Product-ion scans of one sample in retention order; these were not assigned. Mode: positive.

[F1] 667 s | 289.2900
107.129=1.00
243.191=0.01
245.295=0.05

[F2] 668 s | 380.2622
121.040=0.02
135.046=0.02
139.021=0.04
153.029=0.05
167.069=0.09
181.076=0.10
209.116=0.22
210.088=1.00
211.000=0.01
279.213=0.05
280.239=0.06
336.348=0.02
362.304=0.01
371.107=0.02

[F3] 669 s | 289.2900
88.114=0.28
102.126=0.06
106.127=1.00
107.119=0.10
244.291=0.04
245.296=0.02
271.328=0.21

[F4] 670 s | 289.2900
115.870=0.04
135.151=0.06
164.174=0.04
177.057=0.06
188.179=0.05
195.173=0.04
203.185=0.07
207.097=0.05
215.059=0.07
217.163=0.13
232.248=0.12
233.294=0.06
246.282=0.09
252.312=0.38
259.054=0.05
261.084=0.04
271.974=1.00

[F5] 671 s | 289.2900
99.095=0.58
99.948=0.28
127.060=0.15
131.042=0.14
139.083=0.21
166.196=0.13
173.194=0.26
183.176=0.15
187.039=0.30
189.008=0.18
207.101=0.26
216.223=0.35
217.139=0.34
224.137=0.19
228.286=0.39
229.206=0.20
247.187=0.29
257.100=1.00
260.218=0.20
261.322=0.52
272.270=0.73

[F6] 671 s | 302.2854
89.113=0.01
99.123=0.02
103.110=0.04
104.115=0.14
111.136=0.01
113.097=0.01
115.135=0.03
116.129=0.01
127.141=0.02
129.111=0.03
131.141=0.06
132.128=0.40
141.135=0.03
150.159=0.03
155.135=0.04
157.125=0.02
158.158=0.04
159.206=0.02
165.191=0.01
173.142=0.13
176.174=0.03
183.160=0.19
184.139=0.01
189.214=0.01
201.164=1.00
202.134=0.34
207.166=0.04
219.176=0.03
220.228=0.03
225.154=0.02
228.233=0.09
246.275=0.16
258.249=0.01
285.276=0.55

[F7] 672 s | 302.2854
90.085=0.03
99.130=0.02
101.113=0.02
103.134=0.03
104.114=0.12
115.111=0.03
116.140=0.01
127.148=0.02
129.115=0.02
131.162=0.05
132.098=0.37
141.110=0.03
150.120=0.04
155.135=0.04
157.133=0.01
158.149=0.02
159.140=0.03
165.207=0.01
173.169=0.13
176.196=0.02
183.156=0.23
184.151=0.01
201.172=1.00
202.147=0.34
207.195=0.03
219.197=0.03
220.181=0.04
225.185=0.01
228.247=0.08
246.282=0.16
285.276=0.53

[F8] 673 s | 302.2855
89.096=0.02
90.088=0.03
99.120=0.02
101.117=0.02
103.136=0.03
104.120=0.12
113.135=0.01
115.106=0.03
116.137=0.01
129.111=0.03
131.152=0.05
132.145=0.38
150.193=0.04
155.167=0.05
157.114=0.02
159.150=0.03
173.171=0.12
176.213=0.02
183.175=0.22
184.188=0.02
189.193=0.01
201.169=1.00
202.165=0.39
219.175=0.03
220.216=0.05
225.135=0.01
228.256=0.10
285.302=0.41

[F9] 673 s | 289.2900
107.137=1.00
118.131=0.25
145.147=0.07
158.183=0.10
177.143=0.11
188.241=0.06
198.145=0.08
201.173=0.24
225.099=0.12
229.223=0.08
232.122=0.06
233.116=0.06
243.268=0.19
246.253=0.24
257.191=0.20
258.312=0.09
274.322=0.07
275.174=0.04

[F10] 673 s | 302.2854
90.068=0.03
99.109=0.02
103.114=0.06
104.094=0.19
115.101=0.03
116.105=0.02
127.123=0.02
129.070=0.02
131.117=0.11
132.097=0.56
141.074=0.04
150.131=0.06
155.124=0.04
157.127=0.02
158.130=0.06
159.208=0.04
173.135=0.14
176.127=0.06
183.151=0.22
184.199=0.02
201.124=1.00
202.131=0.43
207.189=0.01
219.132=0.05
220.178=0.04
228.257=0.09
246.244=0.17
284.230=0.01
285.267=0.27

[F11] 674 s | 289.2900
108.104=0.16
139.991=0.11
184.207=0.19
188.212=0.64
190.100=0.15
201.237=1.00
203.159=0.19
205.214=0.22
213.258=0.09
219.746=0.37
228.235=0.17
229.289=0.09
231.273=0.20
232.196=0.14
257.144=0.63

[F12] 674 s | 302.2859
75.086=0.01
90.097=0.04
97.107=0.01
99.114=0.02
103.110=0.10
104.098=0.23
115.093=0.03
122.164=0.02
127.113=0.02
131.120=0.19
132.112=0.77
141.098=0.04
150.113=0.07
155.102=0.06
157.124=0.02
158.139=0.11
159.182=0.03
170.186=0.02
173.189=0.12
176.139=0.10
183.153=0.21
184.189=0.02
201.153=1.00
202.137=0.41
219.171=0.03
220.210=0.04
228.260=0.09
246.269=0.18
285.293=0.19

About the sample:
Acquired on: LTQ Orbitrap Velos (Thermo Scientific)
Preparation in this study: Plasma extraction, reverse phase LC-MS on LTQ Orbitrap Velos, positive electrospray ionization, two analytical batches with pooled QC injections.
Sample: run type: pooled QC
Dataset: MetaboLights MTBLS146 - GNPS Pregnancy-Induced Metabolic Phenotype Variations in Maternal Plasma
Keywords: Homo sapiens
